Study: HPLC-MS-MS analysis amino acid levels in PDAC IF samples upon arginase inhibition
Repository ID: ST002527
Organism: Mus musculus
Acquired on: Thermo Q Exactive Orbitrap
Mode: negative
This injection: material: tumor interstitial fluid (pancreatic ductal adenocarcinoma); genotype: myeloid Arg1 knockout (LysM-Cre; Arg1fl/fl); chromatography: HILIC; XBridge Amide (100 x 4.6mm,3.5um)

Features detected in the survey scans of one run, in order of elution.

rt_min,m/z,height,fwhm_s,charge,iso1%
7.20,223.0239,5.9e5,6,-,-
7.20,130.9574,5.7e5,9,-,-
7.20,114.0309,5.6e5,6,-,-
7.20,102.0195,4.7e5,22,-,-
7.20,139.9846,3.9e5,6,-,-
7.20,187.0195,3.6e5,6,-,-
7.20,163.0249,3.5e5,9,-,-
7.20,188.0929,3.4e5,7,-,-
7.20,230.9970,3.3e5,7,-,-
7.20,195.0105,3.1e5,6,-,-
7.20,209.9342,2.9e5,6,-,-
7.20,187.0975,2.9e5,16,-,-
7.20,315.0415,2.7e5,7,-,-
7.20,175.0013,2.5e5,7,-,-
7.20,172.0979,2.4e5,15,-,-
7.20,164.8396,2.3e5,4,-,-
7.20,96.9220,2.3e5,9,-,-
7.20,155.0462,2.0e5,4,-,-
7.20,92.0346,2.0e5,38,-,-
7.20,162.8426,1.9e5,4,-,-
7.20,225.0207,1.8e5,6,-,-
7.20,82.9544,1.6e5,6,-,-
7.20,261.0073,1.5e5,7,-,-
7.20,225.0106,1.3e5,4,-,-
7.20,163.8404,1.0e5,6,-,-
7.20,192.0666,7.4e4,12,-,-
7.20,286.9120,6.9e4,4,-,-
7.20,136.8633,6.1e4,6,-,-
7.20,112.9993,5.9e4,12,-,-
7.20,220.0648,5.2e4,6,-,-
7.22,116.9725,7.9e5,8,-,-
7.22,255.2328,7.8e5,11,-,-
7.22,85.0299,7.3e5,8,-,-
7.22,148.9911,7.0e5,6,-,-
7.22,190.0357,6.7e5,8,-,-
7.22,244.0230,4.6e5,7,-,-
7.22,246.9917,4.1e5,6,-,-
7.22,215.1289,4.1e5,6,-,-
7.22,165.0405,4.1e5,7,-,-
7.22,96.9695,3.9e5,25,-,-
7.22,250.9813,3.5e5,7,-,-
7.22,268.0705,3.4e5,6,-,-
7.22,239.0591,3.1e5,10,-,-
7.22,130.0146,3.1e5,7,-,-
7.22,175.0248,2.9e5,7,-,-
7.22,183.0066,2.7e5,8,-,-
7.22,118.9695,2.5e5,6,-,-
7.22,283.0684,2.5e5,6,-,-
7.22,160.8421,2.4e5,7,-,-
7.22,231.0452,2.3e5,7,-,-
7.22,132.9543,2.3e5,9,-,-
7.22,83.0142,2.2e5,8,-,-
7.22,330.0693,1.8e5,6,-,-
7.22,252.9786,1.7e5,6,-,-
7.22,162.8392,1.5e5,8,-,-
7.22,165.8373,1.5e5,7,-,-
7.22,286.0027,1.4e5,6,-,-
7.22,246.0199,1.4e5,4,-,-
7.22,171.0664,1.3e5,8,-,-
7.22,222.9678,1.3e5,7,-,-
7.22,172.0253,1.2e5,7,-,-
7.22,242.0072,1.2e5,4,-,-
7.22,188.0564,1.1e5,4,-,-
7.22,201.0524,1.1e5,4,-,-
7.22,202.0545,1.0e5,6,-,-
7.22,114.0196,9.8e4,4,-,-
7.22,161.0091,9.5e4,6,-,-
7.22,127.0401,8.1e4,6,-,-
7.22,202.0722,8.1e4,6,-,-
7.22,253.2173,8.0e4,7,-,-
7.22,162.0230,7.4e4,4,-,-
7.22,215.0328,6.6e4,6,-,-
7.22,174.0407,6.0e4,7,-,-
7.22,169.0621,5.9e4,4,-,-
7.24,136.8916,7.6e5,13,-,-
7.24,152.0232,6.9e5,10,-,-
7.24,188.9999,4.0e5,9,-,-
7.24,222.0115,3.9e5,14,-,-
7.24,289.0374,3.4e5,7,-,-
7.24,132.9464,3.1e5,10,-,-
7.24,112.8959,2.5e5,29,-,-
7.24,139.0168,2.3e5,7,-,-
7.24,108.0202,2.1e5,7,-,-
7.24,245.0067,1.7e5,13,-,-
7.24,222.0442,1.5e5,7,-,-
7.24,200.0482,1.0e5,5,-,-
7.27,279.2329,3.4e5,10,-,-
7.27,135.8948,2.7e5,13,-,-
7.27,242.0225,2.5e5,7,-,-
7.27,417.3224,2.3e5,7,-,-
7.27,132.8679,2.3e5,15,-,-
7.27,343.0534,1.8e5,10,-,-
7.27,132.9003,1.6e5,14,-,-
7.27,112.0516,1.5e5,4,-,-
7.29,173.0957,7.8e5,7,-,-
7.29,155.0017,5.7e5,10,-,-
7.29,357.1055,4.3e5,7,-,-
7.29,200.0611,2.6e5,7,-,-
7.29,193.0717,2.2e5,9,-,-
7.29,89.4155,2.2e5,9,-,-
7.29,281.0991,1.7e5,7,-,-
7.29,241.0569,1.7e5,8,-,-
7.29,339.0755,1.3e5,7,-,-
7.29,135.0452,1.2e5,10,-,-
7.29,256.2363,1.1e5,10,-,-
7.29,277.0149,8.0e4,9,-,-
7.31,164.9541,6.9e5,11,-,-
7.31,195.8109,5.1e5,7,-,-
7.31,199.8049,4.0e5,7,-,-
7.31,263.0590,2.2e5,13,-,-
7.31,126.0309,1.2e5,26,-,-
7.34,148.9801,8.0e5,11,-,-
7.34,88.6333,5.5e5,10,-,-
7.34,89.4184,5.3e5,7,-,-
7.34,185.0124,1.7e5,10,-,-
7.34,191.0384,1.2e5,14,-,-
7.34,300.7487,1.1e5,7,-,-
7.34,327.2329,7.4e4,21,-,-
7.34,166.8608,6.6e4,17,-,-
7.36,89.4170,6.1e5,10,-,-
7.36,88.6346,5.9e5,14,-,-
7.36,155.0099,4.4e5,8,-,-
7.36,214.0217,1.9e5,9,-,-
7.36,90.0049,1.9e5,9,-,-
7.36,277.0616,1.8e5,8,-,-
7.36,288.9860,1.4e5,15,-,-
7.36,192.9981,1.4e5,8,-,-
7.39,172.9858,6.1e5,14,-,-
7.39,82.9721,4.1e5,13,-,-
7.39,302.0552,3.6e5,8,-,-
7.39,331.1167,2.0e5,11,-,-
7.39,261.0787,1.7e5,8,-,-
7.41,146.0459,6.5e5,8,-,-
7.41,159.0298,6.3e5,7,-,-
7.41,135.0272,3.8e5,13,-,-
7.41,269.0544,2.5e5,16,-,-
7.41,114.0244,2.3e5,13,-,-
7.41,215.1037,1.0e5,10,-,-
7.43,278.0549,1.9e5,9,-,-
7.43,137.0245,1.4e5,45,-,-
7.45,229.0483,3.5e5,11,-,-
7.45,92.0344,2.8e5,29,-,-
7.45,118.9306,1.7e5,15,-,-
7.45,219.0149,1.4e5,10,-,-
7.45,271.0514,1.0e5,17,-,-
7.45,210.9315,9.2e4,17,-,-
7.45,244.0227,5.7e4,23,-,-
7.45,217.0523,5.3e4,10,-,-
7.48,128.9596,6.2e5,13,-,-
7.48,163.0612,3.9e5,37,-,-
7.48,102.9567,2.2e5,18,-,-
7.48,215.0327,1.8e5,11,-,-
7.48,98.9666,1.0e5,9,-,-
7.48,231.0453,8.9e4,10,-,-
7.48,119.9470,5.7e4,17,-,-
7.50,89.2005,7.1e5,11,-,-
7.50,305.0180,3.2e5,9,-,-
7.50,242.0783,3.1e5,10,-,-
7.50,201.1133,2.8e5,10,-,-
7.50,110.0247,1.1e5,57,-,-
7.50,211.9863,8.9e4,15,-,-
7.50,288.0837,8.5e4,10,-,-
7.50,120.9278,6.1e4,9,-,-
7.50,253.0311,4.4e4,19,-,-
7.53,140.9860,2.3e5,17,-,-
7.53,235.0814,1.9e5,9,-,-
7.53,99.0449,1.7e5,10,-,-
7.53,205.0918,1.5e5,7,-,-
7.53,221.0659,1.3e5,10,-,-
7.53,134.0471,1.2e5,31,-,-
7.53,198.0746,1.2e5,9,-,-
7.53,227.0592,1.2e5,23,-,-
7.53,126.9051,1.1e5,15,-,-
7.53,139.1088,1.0e5,9,-,-
7.53,125.9001,9.5e4,9,-,-
7.53,214.0487,9.2e4,9,-,-
7.53,199.0976,9.0e4,11,-,-
7.53,176.0563,7.8e4,9,-,-
7.53,175.0013,7.7e4,19,-,-
7.53,135.0979,6.5e4,7,-,-
7.53,249.1180,4.7e4,9,-,-
7.53,127.8973,4.7e4,21,-,-
7.55,152.9958,7.3e5,9,-,-
7.55,83.0255,2.8e5,52,-,-
7.55,219.1076,2.0e5,9,-,-
7.55,212.0235,1.9e5,9,-,-
7.55,149.0454,1.7e5,10,-,-
7.55,212.0904,1.6e5,8,-,-
7.55,228.0643,1.6e5,9,-,-
7.55,136.1073,1.3e5,10,-,-
7.55,403.3068,6.6e4,11,-,-
7.55,135.0759,5.5e4,25,-,-
7.55,216.9934,4.6e4,25,-,-
7.55,138.0560,3.5e4,10,-,-
7.55,196.9859,2.8e4,6,-,-
7.57,165.0193,6.6e5,11,-,-
7.57,263.0407,3.4e5,15,-,-
7.57,214.9964,1.5e5,13,-,-
7.57,130.0914,1.4e5,15,-,-
7.57,201.0384,9.3e4,13,-,-
7.57,280.0676,8.9e4,11,-,-
7.57,138.1109,8.3e4,13,-,-
7.57,130.0468,7.3e4,14,-,-
7.57,334.0779,6.2e4,10,-,-
7.57,290.0516,6.2e4,7,-,-
7.57,200.0200,6.1e4,20,-,-
7.57,402.0065,5.4e4,6,-,-
7.57,174.0409,3.7e4,16,-,-
7.60,125.8999,1.0e5,30,-,-
7.60,139.0514,3.9e4,19,-,-
7.62,282.0844,4.5e5,10,1,12
7.62,130.0145,1.8e5,23,-,-
7.62,236.0047,1.4e5,16,-,-
7.62,217.0829,1.3e5,8,-,-
7.62,310.1146,1.1e5,10,-,-
7.62,206.0022,1.0e5,10,-,-
7.62,238.0189,1.0e5,10,-,-
7.62,222.0449,9.5e4,8,-,-
7.62,172.9580,9.5e4,23,-,-
7.62,285.0939,9.1e4,10,-,-
7.62,223.9965,8.0e4,20,-,-
7.62,312.1301,7.9e4,10,-,-
7.62,250.0455,7.8e4,7,-,-
7.62,305.0515,7.4e4,5,-,-
7.62,232.0050,7.1e4,8,-,-
7.62,260.0575,6.7e4,5,-,-
7.62,318.0619,5.9e4,7,-,-
7.62,145.0029,3.4e4,13,-,-
7.64,243.0621,5.3e5,10,1,9
7.64,201.0536,4.4e5,7,-,-
7.64,165.0771,4.2e5,8,-,-
7.64,236.0606,4.2e5,8,-,-
7.64,190.0357,4.1e5,24,-,-
7.64,328.0743,3.6e5,8,-,-
7.64,252.0346,3.2e5,8,-,-
7.64,230.0467,2.8e5,10,-,-
7.64,311.0619,2.7e5,10,-,-
7.64,293.0514,2.6e5,8,-,-
7.64,222.0983,2.5e5,11,-,-
7.64,375.1479,2.3e5,7,-,-
7.64,204.0876,2.3e5,8,-,-
7.64,246.0205,2.2e5,11,-,-
7.64,340.1253,2.0e5,7,-,-
7.64,203.0506,1.7e5,7,-,-
7.64,340.0712,1.7e5,7,-,-
7.64,283.0784,1.6e5,10,-,-
7.64,185.0221,1.4e5,11,-,-
7.64,369.1345,1.3e5,7,-,-
7.64,212.0163,1.3e5,10,-,-
7.64,100.0404,1.3e5,19,-,-
7.64,342.1409,1.3e5,7,-,-
7.64,220.0827,1.2e5,11,-,-
7.64,227.9904,1.2e5,10,-,-
7.64,323.0625,1.1e5,8,-,-
7.64,377.1637,1.0e5,6,-,-
7.64,147.0662,8.4e4,11,-,-
7.64,183.0066,8.1e4,25,-,-
7.64,221.9763,7.6e4,8,-,-
7.64,188.0201,6.9e4,20,-,-
7.64,244.0314,5.3e4,10,-,-
7.64,214.0129,5.2e4,11,-,-
7.64,209.0043,4.9e4,20,-,-
7.64,90.0189,4.5e4,20,-,-
7.64,225.0979,4.3e4,8,-,-
7.64,175.0134,4.2e4,11,-,-
7.66,116.9725,6.8e5,23,-,-
7.66,173.0263,3.8e5,10,-,-
7.66,120.0383,3.6e5,13,-,-
7.66,132.9464,2.8e5,23,-,-
7.66,249.0252,2.6e5,7,-,-
7.66,346.0850,2.4e5,8,-,-
7.66,267.0354,2.3e5,8,-,-
7.66,306.1261,2.2e5,6,-,-
7.66,322.0605,2.1e5,7,-,-
7.66,211.0823,2.0e5,11,-,-
7.66,118.9695,1.9e5,29,-,-
7.66,300.1121,1.7e5,6,-,-
7.66,155.0569,1.4e5,11,-,-
7.66,296.0988,1.4e5,6,-,-
7.66,367.1366,1.4e5,10,-,-
7.66,298.1143,1.3e5,7,-,-
7.66,144.0302,1.3e5,18,-,-
7.66,192.0337,1.3e5,10,-,-
7.66,124.9881,1.2e5,20,-,-
7.66,172.0305,1.2e5,13,-,-
7.66,227.0771,1.2e5,7,-,-
7.66,197.0666,9.6e4,8,-,-
7.66,105.0507,9.3e4,10,-,-
7.66,141.0220,8.6e4,13,-,-
7.66,371.1497,7.5e4,6,-,-
7.66,132.9674,6.5e4,7,-,-
7.66,136.8630,6.0e4,21,-,-
7.66,156.9971,5.9e4,23,-,-
7.66,369.1519,5.3e4,9,-,-
7.66,100.0120,4.1e4,14,-,-
7.66,112.9993,4.1e4,20,-,-
7.66,112.0122,3.4e4,11,-,-
7.69,159.0105,2.0e5,7,-,-
7.69,72.9932,1.9e5,31,-,-
7.69,162.0772,1.9e5,10,-,-
7.69,152.0483,1.6e5,10,-,-
7.69,241.0927,1.4e5,11,-,-
7.69,134.9435,9.7e4,25,-,-
7.69,126.0196,9.3e4,20,-,-
7.69,140.9715,3.8e4,15,-,-
7.69,193.0240,3.8e4,13,-,-
7.71,211.0013,2.2e5,9,-,-
7.71,154.0458,6.4e4,9,-,-
7.71,130.0834,5.1e4,7,-,-
7.71,116.9345,4.6e4,11,-,-
7.71,156.9842,4.4e4,14,-,-
7.74,74.0249,5.3e5,17,-,-
7.74,280.1038,3.2e5,9,-,-
7.74,88.8499,2.6e5,14,-,-
7.74,157.9942,2.4e5,20,-,-
7.74,98.0246,1.9e5,45,-,-
7.74,248.9733,9.9e4,27,-,-
7.74,141.0111,8.8e4,13,-,-
7.74,75.0065,6.7e4,10,-,-
7.74,100.0038,6.4e4,23,-,-
7.74,224.9781,2.9e4,16,-,-
7.76,349.1255,4.3e5,10,-,-
7.76,89.0155,3.1e5,10,-,-
7.76,338.0730,3.1e5,11,-,-
7.76,351.1413,2.1e5,10,-,-
7.76,158.9118,1.5e5,41,-,-
7.76,127.0513,1.2e5,16,-,-
7.76,279.0597,1.1e5,7,-,-
7.76,185.9940,1.1e5,10,-,-
7.76,104.0352,8.6e4,13,-,-
7.76,169.8774,8.4e4,34,-,-
7.76,201.0254,7.7e4,21,-,-
7.76,308.0634,7.4e4,20,-,-
7.76,201.9678,7.0e4,8,-,-
7.76,307.1730,6.4e4,6,-,-
7.76,317.0626,5.6e4,6,-,-
7.76,145.0618,5.6e4,7,-,-
7.78,210.0383,2.7e5,8,-,-
7.78,257.0778,2.4e5,8,-,-
7.78,262.1294,1.1e5,10,-,-
7.78,203.0673,1.0e5,11,-,-
7.78,238.9939,9.0e4,17,-,-
7.78,92.0257,8.0e4,20,-,-
7.78,217.0030,8.0e4,18,-,-
7.78,218.0668,4.5e4,7,-,-
7.81,158.9890,4.6e5,21,-,-
7.81,319.0785,3.1e5,8,-,-
7.81,288.0706,2.4e5,7,-,-
7.81,217.1080,2.4e5,65,-,-
7.81,208.1190,2.4e5,7,-,-
7.81,365.1206,2.3e5,7,-,-
7.81,202.1084,2.0e5,7,-,-
7.81,158.1185,2.0e5,10,-,-
7.81,223.0200,1.8e5,15,-,-
7.81,272.0968,1.7e5,8,-,-
7.81,266.0698,1.7e5,10,-,-
7.81,189.0404,1.6e5,8,-,-
7.81,171.0665,1.4e5,14,-,-
7.81,278.0436,1.3e5,8,-,-
7.81,262.0696,1.3e5,8,-,-
7.81,164.0122,1.2e5,8,-,-
7.81,167.8777,9.7e4,18,-,-
7.81,264.0264,9.0e4,6,-,-
7.81,326.1097,8.7e4,7,-,-
7.81,224.0232,8.0e4,8,-,-
7.81,150.0935,8.0e4,7,-,-
7.81,116.0254,7.5e4,27,-,-
7.81,158.9950,6.8e4,14,-,-
7.81,227.0152,6.3e4,23,-,-
7.81,302.0006,6.2e4,7,-,-
7.81,226.0705,5.5e4,7,-,-
7.81,133.0458,5.1e4,10,-,-
7.83,189.0905,6.3e5,10,-,-
7.83,308.0987,5.7e5,7,1,19
7.83,272.0540,4.5e5,7,-,-
7.83,198.0747,2.7e5,8,-,-
7.83,214.0487,2.2e5,7,-,-
7.83,127.9968,1.2e5,7,-,-
7.83,274.0510,1.2e5,6,-,-
7.83,181.9660,1.2e5,20,-,-
7.83,236.0777,1.1e5,6,-,-
7.83,220.0625,8.4e4,7,-,-
7.83,338.1094,8.2e4,6,-,-
7.83,192.0980,5.8e4,8,-,-
7.83,163.0402,5.6e4,7,-,-
7.83,234.9757,5.0e4,20,-,-
7.83,60.0199,4.8e4,24,-,-
7.83,337.0893,4.8e4,13,-,-
7.83,172.0700,3.7e4,8,-,-
7.83,119.0252,3.7e4,10,-,-
7.85,116.0760,2.8e5,13,-,-
7.85,116.0753,2.7e5,10,-,-
7.85,116.0772,1.3e5,7,-,-
7.85,197.9400,1.1e5,6,-,-
7.85,173.0045,1.0e5,13,-,-
7.85,156.0014,6.6e4,10,-,-
7.85,216.0989,6.1e4,6,-,-
7.85,113.0357,5.9e4,21,-,-
7.85,138.9876,5.1e4,23,-,-
7.88,92.0344,2.3e5,9,-,-
